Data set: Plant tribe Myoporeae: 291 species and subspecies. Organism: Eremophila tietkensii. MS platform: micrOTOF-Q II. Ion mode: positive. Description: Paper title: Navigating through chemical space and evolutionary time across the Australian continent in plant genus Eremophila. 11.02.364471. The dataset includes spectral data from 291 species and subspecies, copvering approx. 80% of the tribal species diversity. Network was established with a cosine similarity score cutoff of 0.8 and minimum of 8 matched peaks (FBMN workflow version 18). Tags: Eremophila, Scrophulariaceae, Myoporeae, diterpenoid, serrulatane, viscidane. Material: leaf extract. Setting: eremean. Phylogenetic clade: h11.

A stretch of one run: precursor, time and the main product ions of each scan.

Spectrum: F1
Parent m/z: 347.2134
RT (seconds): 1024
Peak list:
69.0690:139,
81.0695:96,
117.0701:125,
149.0578:204,
161.0571:95,
163.0770:144,
175.0743:85,
189.0887:68,
191.1029:64,
217.0843:91,
229.1239:96,
297.1907:154,
329.2095:1000,
330.2147:170
//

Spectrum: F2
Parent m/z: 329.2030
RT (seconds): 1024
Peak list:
69.0693:746,
81.0692:325,
105.0352:220,
117.0705:292,
129.0702:257,
130.0777:274,
131.0490:567,
131.0835:385,
143.0790:393,
149.0613:848,
157.0626:234,
163.0726:1000,
171.0777:453,
190.0943:241
//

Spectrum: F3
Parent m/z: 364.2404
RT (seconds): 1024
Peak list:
69.0697:73,
91.0525:53,
117.0741:61,
149.0586:86,
161.0628:88,
163.0738:105,
205.1029:39,
217.0882:88,
218.0845:40,
297.1806:129,
329.2100:1000,
330.2140:190,
347.2211:90,
348.2154:48
//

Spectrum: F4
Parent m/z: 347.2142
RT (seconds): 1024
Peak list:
69.0701:104,
91.0548:53,
105.0704:85,
117.0698:212,
131.0840:75,
149.0623:154,
161.0582:123,
163.0735:264,
189.0909:59,
203.0710:55,
217.0880:79,
297.1849:135,
329.2098:1000,
330.2110:285
//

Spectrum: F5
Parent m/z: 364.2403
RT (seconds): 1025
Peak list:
69.0707:54,
117.0683:91,
149.0645:33,
161.0602:139,
163.0738:63,
217.0839:140,
219.1346:38,
241.1309:44,
297.1844:82,
329.2090:1000,
330.2109:168,
331.2250:50,
347.2198:135,
348.2252:55
//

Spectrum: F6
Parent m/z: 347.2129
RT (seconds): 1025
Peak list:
69.0693:95,
81.0687:44,
117.0700:146,
135.0470:56,
143.0846:41,
149.0597:188,
161.0594:130,
163.0746:207,
175.0743:42,
217.0855:147,
241.1274:41,
297.1857:138,
329.2104:1000,
330.2134:198
//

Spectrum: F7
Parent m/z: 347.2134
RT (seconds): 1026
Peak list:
69.0684:88,
81.0683:49,
91.0521:41,
105.0702:61,
117.0689:152,
131.0860:74,
149.0585:170,
161.0607:105,
163.0753:166,
175.0742:46,
217.0815:108,
297.1831:137,
329.2095:1000,
330.2129:234
//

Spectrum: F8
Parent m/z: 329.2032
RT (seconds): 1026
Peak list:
69.0698:1000,
91.0538:221,
105.0709:176,
117.0692:220,
131.0499:508,
131.0832:342,
143.0866:288,
145.1014:195,
149.0592:558,
157.0639:269,
163.0749:496,
171.0792:241,
218.0934:223,
219.1026:495
//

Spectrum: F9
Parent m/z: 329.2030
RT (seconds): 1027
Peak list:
69.0695:1000,
91.0539:206,
117.0681:239,
129.0714:229,
131.0481:484,
131.0844:489,
143.0841:358,
149.0600:643,
163.0742:691,
171.0790:268,
218.0933:220,
219.1016:536,
255.1727:295,
297.1820:204
//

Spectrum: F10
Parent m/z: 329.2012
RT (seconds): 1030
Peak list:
69.0698:894,
105.0703:274,
129.0678:465,
131.0475:579,
131.0854:662,
143.0845:434,
149.0585:892,
157.0625:283,
157.0997:305,
163.0750:1000,
185.0914:424,
218.0956:354,
219.1030:561,
297.1855:398
//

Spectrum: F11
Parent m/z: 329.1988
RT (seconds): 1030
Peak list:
69.0695:1000,
105.0710:209,
117.0713:252,
129.0702:278,
131.0480:333,
131.0842:472,
142.0771:269,
143.0847:291,
149.0596:668,
157.0644:249,
163.0762:576,
171.0803:343,
219.0999:389,
255.1733:210
//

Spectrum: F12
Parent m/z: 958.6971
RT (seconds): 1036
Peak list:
409.3470:90,
426.3362:96,
435.3187:92,
436.3194:54,
453.3326:472,
454.3467:217,
471.3433:1000,
472.3448:420,
472.4734:76,
473.3388:170,
488.3734:349,
489.3792:140,
489.4511:80
//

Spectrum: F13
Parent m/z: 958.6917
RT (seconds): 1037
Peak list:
407.4463:59,
409.3510:170,
425.3258:164,
435.3262:124,
453.3320:370,
453.5026:60,
454.3320:111,
471.3438:1000,
472.3496:395,
473.3543:129,
488.3727:595,
489.3648:250,
489.4199:99,
498.0271:72
//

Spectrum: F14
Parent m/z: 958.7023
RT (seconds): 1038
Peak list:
407.3390:57,
408.3261:42,
435.3333:104,
453.3326:448,
453.5536:45,
454.3582:146,
471.3508:1000,
472.3525:266,
473.3773:63,
488.3713:514,
489.3761:222,
489.4842:52,
554.7509:43,
905.6347:54
//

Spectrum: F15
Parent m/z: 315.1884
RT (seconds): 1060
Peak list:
67.0531:264,
69.0667:51,
81.0693:67,
83.0884:79,
109.1000:1000,
110.1055:76,
137.1395:51,
143.0864:57,
189.0867:59,
207.1014:225,
219.0955:51,
229.1555:47,
231.0957:108,
245.1170:86
//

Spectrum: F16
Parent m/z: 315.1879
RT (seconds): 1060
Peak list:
67.0529:145,
69.0753:44,
81.0692:75,
83.0873:52,
109.1017:1000,
110.1001:54,
161.0985:69,
171.0814:48,
189.0913:55,
202.1115:55,
207.1031:173,
231.1018:112,
232.1045:48,
245.1106:160
//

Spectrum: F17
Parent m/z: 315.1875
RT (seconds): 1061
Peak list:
66.0411:47,
67.0537:197,
69.0698:58,
81.0686:105,
83.0849:44,
109.1018:1000,
110.1068:99,
189.1048:57,
207.0993:172,
219.1010:56,
231.1005:73,
245.1128:156,
259.1296:91,
278.2726:47
//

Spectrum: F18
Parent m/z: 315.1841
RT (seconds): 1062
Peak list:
67.0538:214,
81.0682:107,
109.1009:1000,
110.1049:68,
131.0830:39,
189.0991:40,
207.1024:231,
208.1121:37,
231.1021:31,
239.7484:31,
245.1163:83,
254.1589:46,
259.1705:39,
269.1852:33
//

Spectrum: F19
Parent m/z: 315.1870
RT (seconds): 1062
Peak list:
67.0543:159,
69.0725:30,
81.0686:67,
109.1013:1000,
110.1043:84,
160.1123:25,
161.0947:31,
175.1147:23,
187.9936:23,
189.0856:77,
207.1014:183,
231.1016:75,
245.1186:32,
297.1753:23
//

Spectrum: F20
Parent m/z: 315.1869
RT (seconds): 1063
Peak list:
67.0547:173,
79.0559:20,
81.0692:59,
109.1007:1000,
110.1059:83,
129.0674:22,
145.1022:30,
159.0784:26,
161.0984:25,
189.0907:68,
207.1006:167,
213.1441:25,
231.0982:71,
245.1204:31
//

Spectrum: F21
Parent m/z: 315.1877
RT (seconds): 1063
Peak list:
67.0538:188,
69.0697:32,
79.0548:19,
81.0698:84,
109.1011:1000,
110.1040:136,
161.0964:32,
189.0922:38,
190.0892:19,
207.1020:160,
208.0983:25,
231.0997:63,
245.1140:52,
259.1492:18
//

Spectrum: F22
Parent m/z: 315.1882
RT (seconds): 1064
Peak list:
67.0541:157,
69.0683:16,
81.0695:70,
107.0860:19,
109.1007:1000,
110.1051:105,
161.0959:18,
189.0890:67,
207.1014:150,
208.1079:28,
231.1024:32,
232.1112:22,
245.1192:27,
287.1989:19
//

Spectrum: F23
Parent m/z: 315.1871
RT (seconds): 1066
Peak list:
67.0545:167,
68.0579:13,
69.0696:22,
79.0538:12,
81.0693:60,
107.0863:14,
109.1010:1000,
110.1037:93,
161.0961:18,
189.0910:48,
207.1024:140,
208.1073:14,
231.1017:39,
245.1216:13
//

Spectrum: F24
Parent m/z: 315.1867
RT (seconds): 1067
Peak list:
67.0544:141,
69.0695:13,
79.0543:13,
81.0694:84,
107.0838:20,
109.1009:1000,
110.1036:75,
161.0969:15,
189.0903:61,
207.1022:163,
208.1062:19,
231.0996:41,
232.1055:19,
245.1219:20
//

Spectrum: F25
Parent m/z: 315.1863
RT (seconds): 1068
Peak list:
67.0546:166,
69.0700:24,
81.0679:69,
109.1009:1000,
110.1049:97,
161.0935:25,
189.0871:55,
203.1062:13,
207.1022:144,
208.1052:19,
229.1204:19,
231.1016:35,
232.1079:23,
245.1152:17
//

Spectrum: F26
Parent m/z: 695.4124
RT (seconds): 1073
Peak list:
271.1318:105,
272.1294:117,
297.1818:123,
313.1798:167,
315.1900:100,
327.1904:207,
331.1908:90,
345.2056:1000,
346.2087:147,
363.2227:150,
659.3844:88,
677.4006:222,
677.4827:134,
678.3920:94
//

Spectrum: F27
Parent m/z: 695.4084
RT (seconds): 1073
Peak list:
271.1303:325,
297.1924:152,
298.1870:71,
313.1837:132,
315.2061:212,
327.1920:286,
328.1978:64,
331.1910:125,
345.2072:1000,
346.2054:318,
347.2170:97,
363.2225:98,
677.4118:314,
678.4092:221
//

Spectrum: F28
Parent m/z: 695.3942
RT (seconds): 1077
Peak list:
163.0697:65,
271.1360:253,
313.1798:154,
315.1976:384,
316.2125:87,
327.1920:92,
333.2144:68,
345.2063:1000,
346.2056:320,
363.2154:115,
677.3954:491,
677.5136:120,
678.4030:226,
678.4770:126
//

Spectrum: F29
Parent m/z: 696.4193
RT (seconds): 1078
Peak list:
257.1159:102,
271.1284:193,
297.1826:92,
313.1840:108,
315.1946:404,
316.1952:114,
327.1924:120,
331.1870:79,
333.2148:89,
345.2076:1000,
346.2061:270,
363.2165:218,
677.3945:569,
678.3685:104
//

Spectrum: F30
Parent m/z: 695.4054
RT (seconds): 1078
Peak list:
271.1360:151,
271.1817:149,
272.1321:77,
313.1810:133,
315.1971:302,
315.2523:80,
316.1945:96,
327.1934:293,
331.1896:94,
345.2047:1000,
346.2112:184,
363.2097:284,
677.4077:382,
678.4066:231
//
